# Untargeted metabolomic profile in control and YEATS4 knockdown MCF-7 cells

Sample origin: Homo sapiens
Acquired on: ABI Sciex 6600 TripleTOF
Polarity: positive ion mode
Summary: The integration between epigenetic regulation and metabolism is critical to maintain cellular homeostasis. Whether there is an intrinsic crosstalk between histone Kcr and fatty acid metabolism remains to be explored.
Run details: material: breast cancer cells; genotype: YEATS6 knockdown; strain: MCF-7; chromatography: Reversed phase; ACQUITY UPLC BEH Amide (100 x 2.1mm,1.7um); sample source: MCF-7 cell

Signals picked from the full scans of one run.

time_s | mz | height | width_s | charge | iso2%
370 | 462.200 | 2.2e3 | 5 | - | -
370 | 270.155 | 2.0e3 | 10 | - | -
370 | 614.365 | 1.7e3 | 9 | 2 | -
370 | 276.012 | 1.5e3 | 5 | - | -
370 | 304.173 | 1.0e4 | 3 | - | -
370 | 320.049 | 7.7e3 | 3 | 1 | -
370 | 413.772 | 2.3e3 | 8 | - | -
370 | 666.123 | 2.3e3 | 3 | - | -
370 | 398.219 | 2.1e3 | 4 | - | -
370 | 373.081 | 1.5e3 | 7 | - | -
370 | 879.498 | 1.4e3 | 3 | 2 | -
370 | 313.128 | 1.4e3 | 3 | - | -
371 | 158.050 | 1.5e4 | 3 | - | -
371 | 684.151 | 9.2e3 | 3 | - | -
371 | 883.247 | 8.8e3 | 3 | - | -
371 | 921.201 | 8.6e3 | 3 | 1 | -
371 | 690.168 | 8.3e3 | 3 | 1 | -
371 | 176.998 | 7.7e3 | 3 | - | -
371 | 668.183 | 7.4e3 | 3 | - | -
371 | 173.027 | 7.3e3 | 3 | - | -
371 | 646.203 | 7.2e3 | 2 | - | -
371 | 905.227 | 6.5e3 | 3 | - | -
371 | 88.041 | 5.1e3 | 3 | - | -
371 | 429.074 | 5.0e3 | 3 | - | -
371 | 439.121 | 4.8e3 | 3 | - | -
371 | 644.138 | 4.7e3 | 3 | - | -
371 | 899.217 | 4.7e3 | 3 | 1 | -
371 | 62.061 | 3.8e3 | 3 | - | -
371 | 1136.267 | 2.9e3 | 3 | - | -
371 | 461.105 | 2.4e3 | 3 | - | -
371 | 314.044 | 2.1e3 | 3 | - | -
371 | 242.067 | 1.9e3 | 3 | - | -
371 | 391.175 | 1.8e3 | 3 | - | -
371 | 959.161 | 1.7e3 | 3 | - | -
371 | 256.026 | 1.6e3 | 3 | - | -
372 | 475.101 | 8.6e3 | 3 | 1 | -
372 | 943.183 | 7.2e3 | 3 | 1 | -
372 | 712.148 | 5.1e3 | 3 | 1 | -
372 | 927.211 | 5.0e3 | 3 | 1 | 23
372 | 728.120 | 3.2e3 | 3 | - | -
372 | 687.162 | 2.9e3 | 3 | - | -
372 | 497.083 | 2.5e3 | 5 | - | -
372 | 476.253 | 2.4e3 | 3 | - | -
372 | 702.382 | 2.2e3 | 3 | 2 | -
372 | 826.537 | 1.8e3 | 7 | - | -
372 | 200.063 | 1.4e3 | 3 | - | -
372 | 402.230 | 1.4e3 | 9 | - | -
372 | 965.167 | 7.9e3 | 4 | 1 | 14
372 | 949.192 | 4.5e3 | 3 | - | -
372 | 401.079 | 4.3e3 | 3 | - | -
372 | 981.139 | 2.7e3 | 3 | - | -
372 | 1180.229 | 2.7e3 | 3 | - | -
372 | 971.183 | 2.5e3 | 4 | 1 | -
372 | 449.223 | 1.8e3 | 3 | - | -
372 | 709.142 | 1.7e3 | 3 | - | -
372 | 987.157 | 1.6e3 | 3 | - | -
372 | 1186.240 | 1.4e3 | 3 | - | -
373 | 786.197 | 1.4e4 | 4 | 1 | 10
373 | 83.062 | 1.1e4 | 21 | - | -
373 | 93.047 | 6.8e3 | 11 | - | -
373 | 95.063 | 5.1e3 | 12 | - | -
373 | 361.222 | 4.2e3 | 3 | - | -
373 | 251.134 | 3.3e3 | 15 | - | -
373 | 384.203 | 3.0e3 | 5 | - | -
373 | 366.085 | 2.5e3 | 3 | - | -
373 | 591.322 | 2.0e3 | 5 | 2 | -
374 | 480.133 | 3.3e3 | 3 | - | -
374 | 808.179 | 2.9e3 | 3 | - | -
374 | 256.103 | 2.0e3 | 3 | - | -
374 | 147.619 | 1.9e3 | 3 | - | -
374 | 203.056 | 1.7e3 | 9 | - | -
374 | 129.664 | 1.6e3 | 6 | - | -
374 | 333.073 | 1.5e4 | 3 | 1 | -
374 | 186.014 | 6.4e3 | 6 | - | -
374 | 285.079 | 4.2e3 | 3 | - | -
374 | 293.095 | 4.2e3 | 3 | - | -
374 | 263.098 | 4.1e3 | 3 | - | -
374 | 101.074 | 3.1e3 | 18 | - | -
374 | 81.047 | 2.4e3 | 13 | - | -
374 | 355.056 | 2.3e3 | 4 | - | -
374 | 447.190 | 2.1e3 | 3 | - | -
374 | 587.345 | 1.7e3 | 3 | - | -
374 | 436.171 | 1.4e3 | 4 | - | -
375 | 214.067 | 9.1e3 | 5 | - | -
375 | 169.063 | 5.0e3 | 5 | - | -
375 | 312.128 | 4.3e3 | 3 | - | -
375 | 161.098 | 3.5e3 | 4 | - | -
375 | 192.031 | 2.5e3 | 4 | - | -
375 | 82.055 | 2.3e3 | 9 | - | -
375 | 347.170 | 1.7e3 | 3 | - | -
376 | 418.257 | 6.2e3 | 5 | 1 | -
376 | 445.152 | 2.4e3 | 3 | - | -
377 | 262.139 | 1.2e4 | 3 | - | -
377 | 246.190 | 1.1e4 | 4 | 1 | -
377 | 645.828 | 2.9e3 | 3 | 2 | -
377 | 201.023 | 1.4e3 | 5 | - | -
377 | 852.430 | 2.7e3 | 3 | - | -
377 | 603.274 | 2.5e3 | 4 | - | -
377 | 158.086 | 2.3e3 | 7 | - | -
377 | 371.329 | 1.9e3 | 7 | - | -
378 | 311.101 | 1.5e4 | 4 | - | -
378 | 637.180 | 8.7e3 | 4 | 1 | 26
378 | 289.060 | 5.5e3 | 16 | - | -
378 | 830.449 | 4.6e3 | 3 | 1 | -
378 | 490.197 | 4.5e3 | 6 | - | -
378 | 345.099 | 4.3e3 | 7 | - | -
378 | 312.100 | 3.8e3 | 3 | - | -
378 | 235.064 | 3.6e3 | 4 | - | -
378 | 493.112 | 3.6e3 | 6 | - | -
378 | 144.015 | 3.5e3 | 3 | - | -
378 | 702.419 | 3.0e3 | 4 | 1 | -
378 | 375.240 | 2.3e3 | 11 | - | -
378 | 255.107 | 2.0e3 | 23 | - | -
378 | 288.077 | 1.9e3 | 3 | - | -
378 | 368.043 | 1.8e3 | 3 | - | -
378 | 664.142 | 1.8e3 | 5 | - | -
378 | 844.385 | 1.5e3 | 4 | - | -
378 | 982.229 | 1.5e3 | 5 | - | -
378 | 372.155 | 1.5e3 | 4 | - | -
378 | 178.512 | 1.5e3 | 4 | - | -
378 | 356.090 | 1.4e3 | 7 | - | -
379 | 653.148 | 1.1e4 | 4 | 1 | 16
379 | 245.068 | 8.7e3 | 4 | - | -
379 | 307.162 | 7.8e3 | 3 | - | -
379 | 479.096 | 6.7e3 | 4 | 1 | -
379 | 659.167 | 6.5e3 | 6 | 1 | -
379 | 675.132 | 4.9e3 | 5 | 1 | -
379 | 613.184 | 4.3e3 | 6 | - | -
379 | 102.936 | 3.1e3 | 2 | - | -
379 | 679.383 | 3.1e3 | 4 | 1 | -
379 | 460.263 | 2.9e3 | 3 | - | -
379 | 142.037 | 1.8e3 | 2 | - | -
379 | 838.206 | 1.4e3 | 4 | - | -
379 | 854.432 | 1.4e3 | 4 | - | -
379 | 313.057 | 1.4e3 | 3 | - | -
379 | 745.443 | 1.5e4 | 4 | 1 | 13
379 | 177.039 | 8.7e3 | 6 | - | -
379 | 307.165 | 8.1e3 | 5 | - | -
379 | 347.062 | 7.6e3 | 6 | - | -
379 | 476.181 | 6.0e3 | 4 | - | -
379 | 215.056 | 3.6e3 | 4 | - | -
379 | 467.243 | 3.4e3 | 4 | 1 | -
379 | 688.134 | 3.3e3 | 5 | - | -
379 | 171.997 | 3.1e3 | 5 | - | -
379 | 386.084 | 3.1e3 | 4 | - | -
379 | 276.130 | 2.4e3 | 5 | - | -
379 | 322.083 | 2.1e3 | 10 | - | -
379 | 333.093 | 2.0e3 | 5 | - | -
379 | 414.182 | 1.8e3 | 3 | - | -
379 | 109.079 | 1.8e3 | 36 | - | -
379 | 462.203 | 1.7e3 | 6 | - | -
379 | 1005.213 | 1.5e3 | 4 | - | -
379 | 270.157 | 1.4e3 | 4 | - | -
379 | 164.023 | 1.4e3 | 5 | - | -
380 | 160.085 | 4.5e3 | 15 | - | -
380 | 571.288 | 3.0e3 | 2 | - | -
380 | 681.151 | 2.9e3 | 7 | - | -
380 | 534.165 | 2.8e3 | 4 | - | -
380 | 340.096 | 2.2e3 | 6 | - | -
380 | 399.161 | 2.2e3 | 22 | 1 | -
380 | 241.139 | 1.6e3 | 5 | - | -
380 | 537.188 | 1.5e3 | 7 | - | -
380 | 650.237 | 1.4e3 | 4 | - | -
380 | 343.137 | 1.5e4 | 5 | 1 | -
380 | 325.126 | 1.0e4 | 4 | 1 | -
380 | 171.082 | 6.2e3 | 3 | - | -
380 | 360.166 | 6.0e3 | 4 | - | -
380 | 362.098 | 4.8e3 | 7 | 1 | -
380 | 369.227 | 3.6e3 | 9 | 1 | -
380 | 388.197 | 2.9e3 | 3 | - | -
380 | 247.102 | 2.4e3 | 3 | - | -
380 | 714.397 | 2.4e3 | 4 | - | -
380 | 442.292 | 2.1e3 | 4 | - | -
380 | 370.026 | 2.1e3 | 4 | - | -
380 | 249.119 | 2.1e3 | 2 | - | -
380 | 464.143 | 1.9e3 | 4 | - | -
380 | 266.121 | 1.7e3 | 5 | - | -
380 | 517.274 | 1.7e3 | 6 | - | -
380 | 672.222 | 1.6e3 | 5 | - | -
380 | 448.184 | 1.4e3 | 3 | - | -
381 | 358.139 | 8.6e3 | 4 | 1 | -
381 | 163.065 | 6.4e3 | 5 | - | -
381 | 265.121 | 5.9e3 | 17 | - | -
381 | 352.069 | 4.1e3 | 19 | 1 | -
381 | 373.223 | 3.6e3 | 5 | - | -
381 | 715.237 | 3.2e3 | 4 | - | -
381 | 346.173 | 2.4e3 | 3 | - | -
381 | 319.057 | 2.1e3 | 5 | - | -
381 | 588.312 | 1.8e3 | 4 | - | -
381 | 485.294 | 1.5e3 | 3 | - | -
382 | 416.241 | 6.7e3 | 3 | - | -
382 | 610.295 | 2.8e3 | 3 | - | -
382 | 324.131 | 2.5e3 | 5 | - | -
382 | 574.343 | 2.0e3 | 4 | - | -
382 | 707.254 | 2.0e3 | 4 | - | -
382 | 1021.590 | 1.8e3 | 3 | 2 | -
382 | 1058.601 | 1.8e3 | 4 | 1 | -
382 | 469.103 | 1.8e3 | 6 | - | -
382 | 305.136 | 1.7e3 | 22 | - | -
382 | 368.038 | 1.6e3 | 13 | - | -
382 | 355.947 | 1.5e3 | 26 | - | -
382 | 162.118 | 1.4e4 | 19 | - | -
382 | 321.136 | 4.2e3 | 3 | - | -
382 | 144.986 | 2.9e3 | 21 | - | -
382 | 262.060 | 2.3e3 | 16 | - | -
383 | 276.177 | 1.5e4 | 7 | 1 | -
383 | 302.147 | 1.2e4 | 5 | 1 | -
383 | 355.024 | 1.1e4 | 4 | - | -
383 | 357.021 | 5.9e3 | 3 | - | -
383 | 284.171 | 5.0e3 | 9 | 1 | -
383 | 359.021 | 3.8e3 | 3 | - | -
383 | 355.211 | 1.8e3 | 6 | - | -
383 | 128.074 | 1.5e3 | 29 | - | -
384 | 474.193 | 1.4e4 | 3 | 1 | -
384 | 459.187 | 7.8e3 | 3 | - | -
384 | 437.204 | 4.2e3 | 3 | - | -
384 | 496.173 | 2.6e3 | 3 | - | -
384 | 209.146 | 2.2e3 | 5 | - | -
384 | 371.329 | 2.1e3 | 8 | - | -
384 | 387.212 | 2.0e3 | 4 | - | -
384 | 340.106 | 1.5e3 | 3 | - | -
384 | 272.182 | 6.7e3 | 5 | 1 | -
384 | 304.199 | 4.2e3 | 4 | - | -
384 | 144.070 | 3.0e3 | 6 | - | -
384 | 103.958 | 2.9e3 | 22 | - | -
384 | 233.924 | 2.8e3 | 17 | - | -
384 | 235.922 | 2.4e3 | 17 | - | -
384 | 131.965 | 2.4e3 | 20 | - | -
384 | 169.139 | 2.3e3 | 27 | - | -
384 | 152.075 | 1.6e3 | 27 | - | -
384 | 304.073 | 1.5e3 | 3 | - | -
385 | 124.090 | 1.5e4 | 37 | - | -
385 | 98.978 | 6.9e3 | 26 | - | -
385 | 74.062 | 5.0e3 | 20 | - | -
385 | 172.077 | 2.4e3 | 3 | - | -
385 | 233.922 | 2.4e3 | 14 | - | -
385 | 951.334 | 2.3e3 | 3 | - | -
385 | 327.022 | 2.1e3 | 37 | - | -
385 | 951.139 | 1.9e3 | 4 | - | -
385 | 951.537 | 1.7e3 | 3 | - | -
385 | 443.231 | 1.5e3 | 3 | - | -
386 | 198.091 | 1.1e4 | 15 | - | -
386 | 280.103 | 8.7e3 | 21 | - | -
386 | 252.117 | 6.8e3 | 4 | - | -
386 | 214.066 | 3.3e3 | 12 | - | -
386 | 222.900 | 2.9e3 | 18 | - | -
386 | 429.215 | 1.7e3 | 3 | - | -
386 | 378.192 | 1.6e3 | 4 | - | -
386 | 347.207 | 4.9e3 | 3 | 1 | -
386 | 220.902 | 3.0e3 | 19 | - | -
386 | 573.786 | 1.6e3 | 4 | 2 | -
387 | 260.182 | 8.6e3 | 7 | - | -
387 | 201.205 | 3.2e3 | 4 | - | -
388 | 415.162 | 9.6e3 | 4 | 1 | -
388 | 219.105 | 4.3e3 | 4 | - | -
388 | 431.134 | 3.8e3 | 4 | - | -
388 | 1059.607 | 3.2e3 | 3 | 3 | -
388 | 393.178 | 2.4e3 | 4 | - | -
388 | 105.956 | 1.8e3 | 8 | - | -
388 | 1083.283 | 2.0e3 | 4 | 3 | -
388 | 545.352 | 2.0e3 | 11 | 1 | -
389 | 387.201 | 6.5e3 | 3 | - | -
389 | 759.444 | 4.0e3 | 5 | 1 | -
389 | 380.225 | 3.4e3 | 5 | 2 | -
389 | 279.168 | 3.1e3 | 8 | - | -
389 | 178.064 | 2.4e3 | 19 | - | -
389 | 1135.513 | 2.0e3 | 3 | - | -
389 | 563.309 | 1.7e3 | 3 | - | -
389 | 889.029 | 1.5e3 | 5 | - | -
390 | 256.104 | 5.7e3 | 7 | - | -
390 | 227.110 | 5.4e3 | 3 | - | -
390 | 807.431 | 2.8e3 | 7 | 1 | 19
390 | 362.098 | 2.1e3 | 10 | - | -
390 | 862.502 | 1.6e3 | 4 | 2 | -
391 | 285.131 | 5.5e3 | 5 | - | -
391 | 495.201 | 4.7e3 | 4 | 1 | -
391 | 473.219 | 2.7e3 | 4 | - | -
391 | 235.101 | 2.2e3 | 4 | - | -
391 | 511.176 | 1.8e3 | 4 | - | -
391 | 62.930 | 1.6e3 | 21 | - | -
392 | 551.265 | 4.4e3 | 4 | 1 | -
392 | 261.154 | 3.0e3 | 3 | - | -
392 | 529.284 | 3.0e3 | 5 | 1 | -
392 | 531.216 | 2.5e3 | 3 | - | -
392 | 270.155 | 2.0e3 | 12 | - | -
392 | 670.361 | 1.5e3 | 5 | 2 | -
392 | 937.479 | 1.4e3 | 8 | 1 | -
392 | 389.194 | 1.5e4 | 3 | 1 | -
392 | 513.146 | 3.1e3 | 2 | - | -
392 | 267.105 | 2.4e3 | 3 | - | -
392 | 681.355 | 1.5e3 | 4 | 2 | -
393 | 276.130 | 9.4e3 | 5 | 1 | -
393 | 622.306 | 8.4e3 | 4 | 1 | -
393 | 399.203 | 8.4e3 | 4 | 1 | -
393 | 536.133 | 4.8e3 | 3 | - | -
393 | 249.116 | 4.4e3 | 4 | - | -
393 | 600.323 | 4.1e3 | 4 | - | -
393 | 634.356 | 3.7e3 | 9 | 1 | -
393 | 260.063 | 3.5e3 | 4 | - | -
393 | 298.111 | 2.9e3 | 5 | - | -
393 | 558.116 | 1.8e3 | 4 | - | -
393 | 241.138 | 1.7e3 | 5 | - | -
393 | 498.286 | 1.4e3 | 5 | - | -
394 | 316.162 | 9.5e3 | 4 | - | -
394 | 353.949 | 2.9e3 | 26 | - | -
394 | 445.173 | 2.0e3 | 3 | - | -
394 | 638.280 | 1.9e3 | 4 | - | -
394 | 582.274 | 1.6e3 | 3 | - | -
394 | 560.296 | 1.5e3 | 3 | - | -
395 | 345.098 | 6.1e3 | 10 | - | -
395 | 417.225 | 5.3e3 | 3 | - | -
395 | 236.651 | 3.7e3 | 5 | - | -
395 | 412.714 | 3.3e3 | 5 | 2 | -
395 | 355.105 | 2.9e3 | 6 | - | -
395 | 342.181 | 2.8e3 | 5 | - | -
395 | 474.277 | 2.2e3 | 9 | - | -
395 | 361.072 | 2.1e3 | 10 | - | -
395 | 246.166 | 1.5e4 | 5 | - | -
395 | 347.099 | 1.2e4 | 5 | - | -
395 | 351.111 | 1.1e4 | 4 | - | -
395 | 175.125 | 6.9e3 | 22 | - | -
395 | 373.223 | 5.5e3 | 3 | - | -
395 | 204.094 | 3.8e3 | 6 | - | -
395 | 359.168 | 3.2e3 | 10 | - | -
395 | 363.164 | 2.9e3 | 3 | - | -
395 | 444.262 | 2.5e3 | 5 | - | -
395 | 548.300 | 2.4e3 | 5 | 2 | -
395 | 1095.592 | 2.0e3 | 5 | 1 | -
396 | 332.088 | 7.6e3 | 11 | - | -
396 | 488.257 | 2.5e3 | 4 | 1 | -
396 | 733.322 | 2.2e3 | 5 | 1 | -
397 | 473.779 | 2.7e3 | 11 | - | -
397 | 399.161 | 2.0e3 | 6 | 1 | -
397 | 673.392 | 1.6e3 | 6 | - | -
398 | 960.458 | 1.4e4 | 3 | 1 | 12
398 | 276.177 | 1.4e4 | 5 | 1 | -
398 | 560.101 | 6.5e3 | 4 | - | -
398 | 210.094 | 3.8e3 | 4 | - | -
398 | 286.150 | 3.7e3 | 4 | - | -
398 | 249.105 | 3.2e3 | 3 | - | -
398 | 982.441 | 3.1e3 | 3 | 1 | -
398 | 909.481 | 1.9e3 | 6 | 1 | -
398 | 455.242 | 1.5e3 | 6 | 2 | -
399 | 262.161 | 1.3e4 | 5 | - | -
399 | 302.147 | 6.1e3 | 6 | 1 | -
399 | 602.255 | 5.9e3 | 3 | - | -
399 | 274.113 | 5.7e3 | 4 | - | -
399 | 808.429 | 4.9e3 | 5 | 1 | 15
399 | 317.205 | 2.3e3 | 6 | - | -
399 | 529.330 | 2.0e3 | 5 | 1 | -
399 | 433.211 | 1.6e3 | 4 | - | -
399 | 347.217 | 1.4e3 | 5 | - | -
399 | 503.277 | 1.4e3 | 4 | - | -
399 | 205.092 | 9.5e3 | 13 | - | -
399 | 530.801 | 5.5e3 | 3 | 2 | -
399 | 486.249 | 2.8e3 | 4 | - | -
399 | 248.169 | 2.3e3 | 4 | - | -
399 | 1060.601 | 1.9e3 | 3 | 1 | -
400 | 385.186 | 1.2e4 | 4 | 1 | -
400 | 361.186 | 9.4e3 | 3 | - | -
400 | 666.159 | 5.5e3 | 6 | 1 | 9
400 | 244.174 | 3.1e3 | 4 | - | -
400 | 300.167 | 2.4e3 | 7 | - | -
400 | 1009.425 | 1.9e3 | 3 | - | -
400 | 1002.895 | 1.7e3 | 3 | 3 | -
400 | 187.078 | 1.5e3 | 3 | - | -
401 | 250.996 | 4.4e3 | 25 | - | -
401 | 375.128 | 4.4e3 | 4 | - | -
401 | 328.125 | 3.1e3 | 3 | - | -
402 | 474.276 | 9.2e3 | 2 | 1 | -
402 | 458.290 | 8.1e3 | 4 | 1 | -
402 | 487.307 | 3.6e3 | 3 | - | -
402 | 1053.480 | 3.4e3 | 3 | - | -
402 | 693.336 | 1.8e3 | 3 | - | -
403 | 1031.497 | 1.4e4 | 3 | 1 | 16
403 | 132.070 | 5.6e3 | 5 | - | -
403 | 396.155 | 5.4e3 | 4 | - | -
403 | 671.354 | 3.8e3 | 4 | 1 | -
403 | 387.167 | 3.8e3 | 4 | - | -
403 | 246.118 | 3.4e3 | 2 | - | -
403 | 304.069 | 3.3e3 | 5 | - | -
403 | 374.229 | 2.8e3 | 4 | - | -
403 | 495.121 | 2.7e3 | 3 | - | -
403 | 740.387 | 2.3e3 | 3 | - | -
403 | 578.326 | 2.1e3 | 3 | - | -
403 | 969.926 | 1.5e3 | 3 | 3 | -
403 | 321.099 | 1.5e3 | 6 | - | -
403 | 344.080 | 1.5e4 | 3 | - | -
403 | 345.119 | 1.4e4 | 4 | - | -
403 | 112.054 | 5.1e3 | 3 | - | -
403 | 304.072 | 3.2e3 | 4 | - | -
403 | 288.075 | 2.7e3 | 5 | - | -
403 | 338.078 | 2.5e3 | 2 | - | -
403 | 292.114 | 2.5e3 | 6 | - | -
403 | 442.169 | 2.3e3 | 2 | - | -
403 | 550.148 | 1.6e3 | 4 | - | -
403 | 504.249 | 1.6e3 | 6 | - | -
403 | 727.696 | 1.5e3 | 3 | - | -
404 | 391.199 | 5.4e3 | 3 | - | -
404 | 452.062 | 5.4e3 | 3 | - | -
